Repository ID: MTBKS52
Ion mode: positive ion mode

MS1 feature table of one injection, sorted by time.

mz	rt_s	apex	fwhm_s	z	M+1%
117.964	918	2.9e1	33	-	-
624.651	918	2.5e1	10	-	-
498.504	918	2.1e1	5	-	-
156.997	918	1.9e1	7	-	-
427.300	918	1.5e1	6	-	-
125.975	918	1.4e1	4	-	-
514.543	918	1.1e1	4	-	-
302.908	918	1.1e1	6	-	-
554.566	919	3.0e1	3	-	-
565.557	919	2.6e1	5	-	-
559.507	919	1.7e1	8	-	-
522.507	919	3.9e1	17	-	-
604.584	919	3.4e1	7	-	-
494.829	919	2.2e1	5	-	-
623.629	919	2.0e1	5	-	-
575.537	919	2.0e1	5	-	-
528.555	919	2.0e1	14	-	-
570.487	919	1.1e1	5	-	-
102.134	919	9.1e0	6	-	-
581.587	920	1.9e1	8	-	-
634.636	920	2.9e1	11	-	-
616.582	920	2.7e1	5	-	-
146.984	920	2.4e1	3	-	-
556.477	920	1.7e1	5	-	-
481.311	920	1.7e1	7	-	-
102.511	920	1.2e1	12	-	-
576.551	921	4.2e1	6	-	-
606.606	921	3.5e1	13	-	-
338.349	921	3.4e1	6	-	-
540.560	921	3.4e1	3	-	-
167.992	921	2.1e1	14	-	-
861.464	921	8.9e0	4	-	-
145.959	921	4.3e1	24	-	-
549.527	921	2.3e1	8	-	-
603.567	921	2.3e1	5	-	-
648.642	921	2.2e1	6	-	-
507.282	921	2.1e1	8	-	-
605.584	921	1.5e1	3	-	-
612.671	921	1.4e1	3	-	-
663.674	921	1.1e1	5	-	-
526.547	922	3.4e1	12	-	-
614.573	922	2.7e1	4	-	-
498.513	922	2.3e1	3	-	-
518.479	922	1.8e1	7	-	-
718.709	922	1.4e1	3	-	-
641.594	922	1.3e1	5	-	-
452.417	922	1.1e1	4	-	-
247.879	922	1.0e1	5	-	-
453.791	922	3.3e1	25	-	-
241.891	922	3.3e1	5	-	-
105.958	922	9.8e0	8	-	-
621.622	923	2.4e1	14	-	-
662.664	923	2.0e1	5	-	-
549.516	923	1.9e1	4	-	-
542.569	923	1.9e1	3	-	-
440.361	923	1.0e1	4	-	-
522.515	923	4.3e1	3	-	-
594.604	923	4.1e1	10	-	-
101.012	923	3.4e1	32	-	-
632.619	923	3.2e1	15	-	-
520.489	923	3.1e1	14	-	-
113.970	923	2.8e1	5	-	-
609.626	923	2.4e1	5	-	-
676.669	923	2.4e1	5	-	-
302.901	923	1.0e1	4	-	-
163.995	923	1.0e1	4	-	-
496.491	924	3.6e1	5	-	-
582.599	924	3.4e1	22	-	-
457.354	924	1.7e1	4	-	-
682.625	924	1.5e1	12	-	-
513.521	924	9.1e0	3	-	-
592.581	924	3.6e1	4	-	-
574.543	924	3.2e1	6	-	-
646.645	924	3.1e1	7	-	-
563.546	924	2.8e1	9	-	-
535.503	924	1.9e1	3	-	-
656.616	924	1.8e1	8	-	-
715.209	924	1.6e1	10	-	-
357.265	924	1.5e1	5	-	-
548.530	925	4.0e1	10	-	-
560.529	925	3.0e1	7	-	-
607.614	925	2.5e1	3	-	-
401.300	925	2.0e1	4	-	-
598.640	925	1.7e1	5	-	-
527.538	925	1.7e1	4	-	-
544.498	925	1.6e1	6	-	-
627.560	925	8.1e0	4	-	-
646.633	925	2.8e1	21	-	-
156.993	925	2.0e1	9	-	-
670.645	925	1.6e1	2	-	-
690.698	925	1.6e1	9	-	-
100.958	925	1.4e1	4	-	-
716.690	925	1.2e1	2	-	-
620.624	926	4.1e1	8	-	-
622.625	926	3.7e1	7	-	-
628.588	926	2.7e1	7	-	-
630.607	926	2.7e1	10	-	-
658.635	926	2.2e1	6	-	-
586.544	926	2.0e1	3	-	-
635.646	926	1.8e1	10	-	-
500.527	926	1.7e1	7	-	-
142.993	926	3.0e1	9	-	-
572.524	926	2.8e1	8	-	-
182.196	926	2.3e1	7	-	-
581.583	926	2.3e1	4	-	-
525.523	926	2.1e1	8	-	-
286.912	926	1.9e1	4	-	-
686.667	926	1.5e1	3	-	-
183.969	926	1.3e1	3	-	-
716.202	926	1.2e1	5	-	-
657.621	926	1.1e1	7	-	-
758.585	926	1.0e1	4	-	-
568.582	927	3.9e1	5	-	-
636.648	927	3.6e1	5	-	-
638.649	927	2.4e1	8	-	-
114.017	927	2.3e1	19	-	-
927.244	927	1.7e1	10	-	-
665.671	927	1.3e1	4	-	-
113.522	927	1.1e1	12	-	-
109.519	927	1.1e1	7	-	-
564.552	927	4.5e1	10	-	-
512.523	927	3.0e1	11	-	-
660.636	927	2.9e1	5	-	-
652.680	927	1.7e1	3	-	-
509.495	927	1.5e1	6	-	-
163.997	927	1.4e1	9	-	-
670.621	927	1.3e1	3	-	-
533.508	927	1.2e1	5	-	-
604.406	927	1.0e1	4	-	-
608.624	928	3.9e1	8	-	-
648.658	928	3.1e1	6	-	-
623.629	928	2.8e1	3	-	-
551.535	928	2.6e1	9	-	-
611.626	928	2.3e1	8	-	-
484.489	928	2.0e1	3	-	-
535.508	928	2.0e1	4	-	-
136.026	928	1.1e1	5	-	-
590.572	929	4.4e1	17	-	-
618.595	929	3.6e1	3	-	-
165.995	929	3.4e1	18	-	-
546.511	929	2.6e1	20	-	-
539.544	929	2.5e1	9	-	-
633.622	929	2.3e1	9	-	-
117.967	929	2.3e1	5	-	-
589.555	929	2.0e1	10	-	-
456.459	929	1.1e1	9	-	-
105.960	929	9.1e0	8	-	-
512.531	929	3.2e1	5	-	-
616.584	929	3.0e1	5	-	-
167.995	929	1.3e1	4	-	-
195.997	929	9.1e0	4	-	-
539.535	930	2.4e1	9	-	-
577.553	930	2.3e1	7	-	-
494.813	930	2.0e1	4	-	-
244.894	930	1.4e1	4	-	-
429.326	930	1.3e1	4	-	-
715.705	930	9.1e0	6	-	-
591.568	930	2.7e1	9	-	-
470.480	930	1.3e1	8	-	-
508.492	931	3.3e1	15	-	-
600.561	931	2.6e1	5	-	-
555.578	931	1.9e1	4	-	-
457.338	931	1.8e1	3	-	-
401.299	931	1.5e1	3	-	-
623.640	931	1.4e1	4	-	-
507.277	931	1.0e1	5	-	-
510.505	931	3.6e1	9	-	-
520.497	931	2.6e1	6	-	-
537.518	931	2.5e1	4	-	-
413.282	931	1.5e1	6	-	-
589.564	931	1.5e1	6	-	-
597.627	931	1.2e1	3	-	-
186.978	932	4.8e1	4	-	-
113.968	932	3.1e1	11	-	-
662.668	932	2.8e1	6	-	-
532.500	932	2.6e1	4	-	-
492.455	932	2.1e1	6	-	-
440.372	932	9.1e0	7	-	-
634.641	932	4.5e1	4	-	-
482.480	932	2.9e1	6	-	-
581.595	932	2.5e1	6	-	-
637.653	932	2.4e1	8	-	-
686.677	932	1.8e1	4	-	-
480.467	932	1.7e1	3	-	-
607.599	933	3.0e1	3	-	-
575.542	933	1.8e1	4	-	-
594.612	933	4.4e1	6	-	-
522.508	933	4.2e1	11	-	-
622.637	933	4.1e1	19	-	-
676.660	933	2.1e1	4	-	-
527.543	933	1.4e1	7	-	-
558.499	933	1.4e1	3	-	-
339.345	933	1.3e1	4	-	-
679.706	933	1.1e1	4	-	-
336.329	933	8.1e0	4	-	-
576.562	934	4.3e1	4	-	-
142.991	934	3.4e1	4	-	-
167.991	934	1.5e1	5	-	-
483.472	934	1.3e1	8	-	-
399.310	934	1.3e1	6	-	-
109.522	934	1.0e1	5	-	-
516.449	934	9.1e0	4	-	-
496.484	934	2.8e1	5	-	-
532.488	934	2.3e1	5	-	-
587.531	934	1.9e1	10	-	-
559.510	934	1.6e1	4	-	-
639.668	934	1.6e1	4	-	-
341.271	934	1.4e1	6	-	-
456.466	934	9.1e0	5	-	-
526.534	935	3.3e1	10	-	-
593.287	935	3.1e1	4	-	-
630.596	935	2.9e1	9	-	-
698.653	935	1.6e1	5	-	-
608.615	935	3.4e1	8	-	-
586.538	935	3.2e1	3	-	-
313.237	935	1.6e1	5	-	-
713.671	935	1.2e1	4	-	-
186.986	936	4.3e1	10	-	-
453.795	936	2.9e1	5	-	-
607.611	936	2.8e1	12	-	-
470.470	936	2.0e1	10	-	-
480.461	936	1.3e1	6	-	-
693.715	936	1.1e1	10	-	-
101.967	936	9.5e0	3	-	-
524.529	936	4.2e1	9	-	-
588.554	936	3.8e1	14	-	-
650.663	936	3.1e1	3	-	-
646.625	936	3.0e1	5	-	-
595.599	936	2.7e1	8	-	-
541.557	936	2.1e1	6	-	-
445.315	936	1.8e1	7	-	-
507.467	936	1.4e1	8	-	-
468.469	936	1.4e1	3	-	-
782.573	936	1.3e1	10	-	-
712.682	936	1.1e1	6	-	-
579.574	937	4.1e1	18	-	-
560.527	937	3.6e1	5	-	-
112.087	937	1.6e1	6	-	-
671.637	937	1.0e1	5	-	-
574.545	937	3.5e1	7	-	-
115.967	937	3.1e1	14	-	-
569.593	937	2.1e1	3	-	-
158.966	937	1.9e1	6	-	-
714.687	937	1.2e1	6	-	-
707.490	937	1.0e1	4	-	-
517.468	937	1.0e1	5	-	-
658.620	938	3.0e1	9	-	-
494.480	938	2.4e1	9	-	-
635.649	938	2.0e1	7	-	-
535.516	938	2.0e1	3	-	-
453.786	938	1.8e1	3	-	-
514.526	938	1.8e1	5	-	-
665.687	938	1.6e1	3	-	-
530.475	938	1.4e1	4	-	-
286.907	938	1.4e1	5	-	-
102.133	938	1.1e1	8	-	-
102.096	938	8.6e0	4	-	-
223.997	938	4.3e1	10	-	-
634.628	938	4.3e1	6	-	-
510.501	938	3.1e1	7	-	-
661.651	938	1.9e1	3	-	-
595.604	938	1.9e1	5	-	-
677.648	938	1.6e1	3	-	-
511.510	938	1.6e1	5	-	-
928.238	938	1.4e1	6	-	-
456.456	938	1.1e1	5	-	-
658.632	939	3.1e1	5	-	-
621.634	939	3.0e1	4	-	-
142.995	939	2.7e1	4	-	-
506.468	939	2.6e1	12	-	-
498.508	939	2.6e1	14	-	-
241.892	939	2.5e1	4	-	-
555.585	939	2.4e1	4	-	-
670.624	939	2.0e1	8	-	-
114.017	939	1.6e1	8	-	-
573.516	939	1.6e1	6	-	-
519.467	939	1.4e1	4	-	-
604.582	939	4.7e1	6	-	-
582.603	939	3.8e1	9	-	-
610.630	939	3.6e1	24	-	-
647.635	939	1.9e1	5	-	-
140.965	939	1.8e1	5	-	-
217.109	939	1.5e1	5	-	-
335.286	939	1.1e1	5	-	-
568.595	940	3.8e1	12	-	-
581.587	940	2.9e1	4	-	-
674.668	940	2.8e1	7	-	-
609.622	940	2.6e1	10	-	-
284.909	940	2.3e1	4	-	-
758.583	940	1.2e1	7	-	-
125.979	940	1.1e1	3	-	-
244.890	940	1.1e1	5	-	-
540.554	940	4.6e1	10	-	-
616.587	940	3.6e1	9	-	-
527.552	940	1.9e1	7	-	-
341.274	940	1.0e1	4	-	-
499.502	940	1.0e1	5	-	-
170.103	940	8.1e0	5	-	-
548.526	941	4.4e1	10	-	-
593.588	941	3.1e1	17	-	-
101.508	941	2.9e1	8	-	-
546.505	941	2.6e1	3	-	-
635.629	941	2.3e1	2	-	-
598.534	941	1.9e1	6	-	-
617.602	941	1.8e1	6	-	-
102.129	941	1.7e1	11	-	-
100.963	941	1.6e1	7	-	-
137.967	941	1.3e1	14	-	-
624.658	941	3.8e1	3	-	-
556.587	941	3.0e1	4	-	-
663.669	941	2.5e1	5	-	-
533.496	941	1.9e1	5	-	-
654.689	941	1.2e1	6	-	-
683.658	941	8.4e0	4	-	-
498.500	942	2.1e1	4	-	-
105.957	942	8.7e0	4	-	-
534.514	942	3.2e1	12	-	-
589.556	942	2.9e1	12	-	-
617.590	942	2.3e1	9	-	-
101.011	942	2.2e1	8	-	-
937.595	942	2.0e1	6	-	-
626.558	942	1.7e1	5	-	-
668.627	942	1.2e1	5	-	-
538.531	943	4.7e1	8	-	-
512.521	943	3.4e1	16	-	-
605.582	943	2.7e1	9	-	-
567.574	943	4.2e1	21	-	-
563.537	943	3.5e1	14	-	-
642.596	943	2.4e1	7	-	-
357.260	943	2.1e1	4	-	-
484.492	943	1.8e1	6	-	-
136.027	943	1.5e1	16	-	-
557.473	943	1.2e1	4	-	-
716.217	943	9.1e0	7	-	-
648.640	944	3.9e1	5	-	-
763.491	944	2.9e1	5	-	-
628.581	944	2.9e1	5	-	-
658.634	944	2.8e1	2	-	-
664.673	944	2.7e1	3	-	-
603.575	944	2.4e1	9	-	-
684.649	944	2.0e1	5	-	-
470.486	944	1.6e1	3	-	-
646.640	944	4.2e1	10	-	-
551.543	944	3.0e1	9	-	-
927.269	944	2.0e1	6	-	-
611.641	944	1.5e1	7	-	-
630.601	945	3.7e1	8	-	-
644.616	945	3.4e1	9	-	-
555.577	945	2.5e1	9	-	-
583.604	945	2.2e1	6	-	-
932.655	945	2.1e1	3	-	-
732.737	945	1.0e1	4	-	-
726.697	945	1.0e1	5	-	-
706.716	945	1.3e1	4	-	-
533.357	945	1.1e1	5	-	-
224.995	945	1.1e1	12	-	-
579.573	946	3.8e1	3	-	-
700.661	946	2.3e1	4	-	-
535.507	946	2.2e1	10	-	-
698.663	946	1.9e1	5	-	-
113.969	946	1.7e1	6	-	-
536.520	946	4.7e1	14	-	-
145.958	946	3.3e1	14	-	-
652.676	946	2.8e1	5	-	-
621.631	946	2.4e1	4	-	-
629.568	946	2.3e1	4	-	-
651.677	946	2.0e1	4	-	-
480.460	946	1.9e1	9	-	-
500.519	946	1.5e1	4	-	-
703.675	946	1.5e1	3	-	-
637.399	946	1.5e1	5	-	-
183.970	946	1.1e1	7	-	-
674.666	947	3.8e1	11	-	-
633.623	947	2.8e1	13	-	-
546.514	947	2.7e1	5	-	-
541.560	947	2.6e1	6	-	-
637.651	947	2.4e1	3	-	-
638.635	947	4.2e1	5	-	-
650.662	947	3.5e1	13	-	-
551.534	947	2.5e1	4	-	-
357.265	947	2.4e1	4	-	-
165.997	947	2.1e1	3	-	-
694.723	947	1.4e1	7	-	-
244.896	947	1.3e1	8	-	-
507.464	947	1.3e1	5	-	-
124.967	947	1.1e1	5	-	-
396.239	948	3.8e1	5	-	-
607.601	948	3.7e1	4	-	-
284.916	948	2.6e1	9	-	-
659.628	948	1.8e1	4	-	-
114.016	948	1.3e1	5	-	-
102.094	948	1.0e1	5	-	-
595.596	948	3.3e1	4	-	-
393.228	948	3.3e1	4	-	-
701.660	948	1.6e1	6	-	-
636.646	949	4.7e1	22	-	-
596.616	949	4.3e1	12	-	-
223.993	949	4.1e1	5	-	-
581.586	949	4.0e1	5	-	-
616.583	949	3.7e1	9	-	-
